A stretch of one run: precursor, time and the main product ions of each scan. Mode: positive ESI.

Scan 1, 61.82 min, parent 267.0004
81.108: 910, 95.125: 749, 123.148: 920, 137.074: 1391, 141.123: 579, 161.199: 453, 169.184: 1340, 195.179: 581, 207.164: 3120, 211.195: 868, 221.183: 1020, 235.150: 1334, 239.190: 798, 249.223: 9999

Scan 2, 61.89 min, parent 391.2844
71.043: 1161, 113.059: 2956, 148.967: 9999, 166.939: 2146, 261.037: 1434, 279.144: 9911, 294.351: 262, 373.411: 313

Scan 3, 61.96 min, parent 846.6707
184.015: 2903, 464.450: 394, 490.510: 606, 660.939: 920, 661.756: 9340, 663.868: 659, 684.830: 1307, 705.777: 2822, 723.623: 1733, 786.720: 1578, 787.667: 9999, 788.817: 4025, 803.688: 3545, 828.527: 1318

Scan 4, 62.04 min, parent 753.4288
361.277: 1265, 364.375: 751, 392.338: 4826, 393.323: 3344, 414.322: 1207, 612.635: 620, 627.659: 975, 628.636: 8847, 629.627: 3977, 694.608: 727, 709.581: 9999, 710.601: 6230, 734.678: 778, 735.671: 1189

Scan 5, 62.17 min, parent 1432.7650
742.913: 5072, 769.948: 5213, 790.091: 4815, 865.763: 4976, 891.932: 6124, 953.060: 6518, 1005.043: 4894, 1005.842: 9999, 1142.962: 7139, 1149.818: 4296, 1185.124: 8441, 1256.367: 8691, 1372.560: 6111, 1416.560: 4017

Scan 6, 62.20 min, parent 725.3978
333.400: 2441, 340.069: 2314, 351.427: 9999, 706.218: 211, 707.275: 301, 708.374: 4387

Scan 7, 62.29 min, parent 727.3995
333.348: 2490, 334.404: 815, 335.413: 2978, 340.100: 1005, 341.043: 997, 342.106: 1626, 351.375: 9999, 352.375: 4235, 353.385: 5244, 453.490: 1136, 552.516: 557, 667.550: 821, 709.488: 1726, 710.486: 7031

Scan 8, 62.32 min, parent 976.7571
504.448: 229, 632.687: 1367, 633.865: 2308, 634.816: 4150, 651.948: 329, 652.896: 1269, 796.978: 530, 810.797: 387, 814.990: 417, 836.024: 319, 912.830: 220, 918.849: 334, 958.965: 9999

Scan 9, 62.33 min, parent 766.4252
125.000: 310, 146.982: 774, 184.074: 9999, 185.077: 2571, 186.078: 2035, 187.082: 297, 264.269: 1000, 707.498: 459

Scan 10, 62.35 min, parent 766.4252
183.996: 5815, 185.077: 2281, 186.046: 1786, 264.257: 1291, 378.432: 1183, 406.409: 508, 586.757: 1990, 625.628: 7621, 668.673: 821, 707.622: 9999, 723.604: 918, 747.930: 587, 748.796: 1110, 749.698: 787

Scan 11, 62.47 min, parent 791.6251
125.000: 577, 184.074: 9999, 185.077: 2890, 186.078: 1886

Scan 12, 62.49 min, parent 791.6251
184.030: 9999, 185.025: 3027, 186.001: 1666

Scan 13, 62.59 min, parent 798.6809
183.986: 9999, 184.998: 1887, 186.092: 347, 614.711: 396, 615.759: 559, 618.790: 1808, 636.670: 580, 656.574: 883, 657.655: 8881, 738.619: 1461, 739.620: 3115, 754.650: 886, 755.725: 1423, 780.718: 8583

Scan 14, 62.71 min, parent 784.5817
184.006: 1070, 392.373: 331, 393.378: 440, 394.344: 206, 579.625: 227, 600.654: 237, 601.649: 1863, 643.717: 558, 724.559: 1457, 725.630: 9999

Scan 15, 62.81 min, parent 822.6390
184.019: 9999, 510.503: 205, 639.678: 701, 681.678: 1460, 762.711: 2082, 763.710: 5790, 779.667: 2084

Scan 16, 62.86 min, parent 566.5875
95.085: 715, 97.101: 595, 267.269: 9999, 280.300: 2062, 284.295: 1600, 294.316: 792, 296.295: 1457, 296.332: 1030, 298.311: 3181, 300.327: 721, 310.311: 1427, 312.326: 2431, 548.577: 9926, 566.584: 5527

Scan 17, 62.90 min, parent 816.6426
184.024: 9999, 185.042: 2617, 186.075: 826, 631.661: 1626, 633.727: 281, 757.006: 390, 757.684: 3059, 773.652: 401, 798.753: 1274, 799.827: 255

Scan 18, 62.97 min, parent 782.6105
184.059: 424, 294.354: 256, 364.358: 205, 391.445: 4033, 392.391: 9999, 393.395: 277, 420.423: 701, 599.646: 1021, 641.745: 1543, 722.939: 523, 723.673: 4782, 764.753: 1433

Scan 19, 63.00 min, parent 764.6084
183.978: 9999, 185.005: 2900, 185.997: 1224, 294.305: 254, 579.592: 607, 623.669: 238, 639.696: 326, 640.832: 565, 746.731: 250

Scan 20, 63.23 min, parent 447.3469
85.078: 2289, 99.084: 1692, 141.054: 7265, 148.979: 617, 289.124: 9999, 307.233: 3581, 429.478: 292, 431.250: 206

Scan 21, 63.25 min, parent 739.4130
340.014: 2514, 347.375: 2856, 365.376: 9999, 370.451: 421, 615.674: 204, 680.508: 239, 720.645: 460, 721.901: 1257, 722.521: 2751

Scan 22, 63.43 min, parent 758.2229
149.045: 7582, 184.074: 9110, 221.085: 5278, 225.044: 3569, 239.095: 2047, 281.052: 9999, 285.010: 1693, 299.062: 9862, 341.019: 7338, 344.977: 2098, 355.071: 5371, 359.029: 7807, 415.038: 6733, 429.089: 2009

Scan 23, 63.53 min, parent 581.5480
123.009: 348, 137.020: 251, 151.021: 247, 239.184: 1822, 240.184: 1234, 249.295: 376, 257.222: 574, 267.237: 1271, 268.251: 949, 296.294: 421, 313.290: 6502, 562.936: 1395, 563.638: 9999, 564.333: 353

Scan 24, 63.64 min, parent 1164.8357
342.420: 2929, 532.600: 1971, 598.678: 2282, 660.762: 5141, 846.695: 2257, 880.729: 2754, 957.835: 3083, 991.020: 2140, 1101.631: 3425, 1104.807: 4089, 1121.650: 2932, 1129.495: 5224, 1147.206: 9999, 1164.839: 6943

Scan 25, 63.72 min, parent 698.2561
147.066: 805, 149.045: 5136, 167.056: 917, 207.033: 1268, 209.012: 442, 221.085: 9999, 225.044: 7138, 239.096: 4170, 281.052: 3794, 295.104: 3642, 299.063: 3650, 313.115: 463, 355.071: 1041, 369.123: 1579

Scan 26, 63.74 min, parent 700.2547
149.045: 6601, 207.033: 1415, 221.085: 9999, 222.085: 2656, 223.082: 3029, 225.044: 7504, 226.044: 1977, 227.040: 2232, 239.096: 3862, 281.052: 3115, 283.049: 1738, 295.104: 2254, 299.062: 2910, 301.060: 1669

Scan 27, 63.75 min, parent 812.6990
184.011: 2778, 627.709: 305, 628.837: 463, 629.773: 447, 632.765: 1870, 650.782: 420, 671.793: 344, 751.662: 323, 752.662: 3359, 753.624: 2002, 794.773: 9999, 795.745: 390

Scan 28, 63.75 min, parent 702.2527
149.045: 8485, 151.042: 3989, 221.085: 9999, 222.085: 4907, 223.081: 7665, 225.044: 7406, 226.043: 3679, 227.040: 6503, 239.095: 3589, 240.096: 2301, 241.092: 3310, 283.049: 3774, 297.101: 2496, 301.060: 3816

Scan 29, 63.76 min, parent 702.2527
221.028: 4350, 222.038: 2883, 223.049: 4397, 295.100: 3479, 296.097: 3254, 297.088: 6498, 298.100: 2610, 299.071: 2262, 369.165: 2274, 370.181: 2817, 371.152: 8031, 372.151: 3767, 373.126: 4008, 685.146: 9999

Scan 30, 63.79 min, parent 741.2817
371.417: 9892, 395.359: 1581, 467.568: 3652, 468.551: 2712, 525.474: 2088, 596.697: 1411, 600.651: 4660, 609.872: 1644, 681.595: 9999, 682.608: 3982, 697.837: 1950, 710.002: 1402, 722.854: 5185, 723.792: 1971

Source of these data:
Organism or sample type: Homo sapiens
Acquired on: LTQ Orbitrap Velos
Method: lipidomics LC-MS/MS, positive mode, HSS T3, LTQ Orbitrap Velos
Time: 12 h
Treatment: mock infection (no virus)
Material: primary lung fibroblasts
Dataset: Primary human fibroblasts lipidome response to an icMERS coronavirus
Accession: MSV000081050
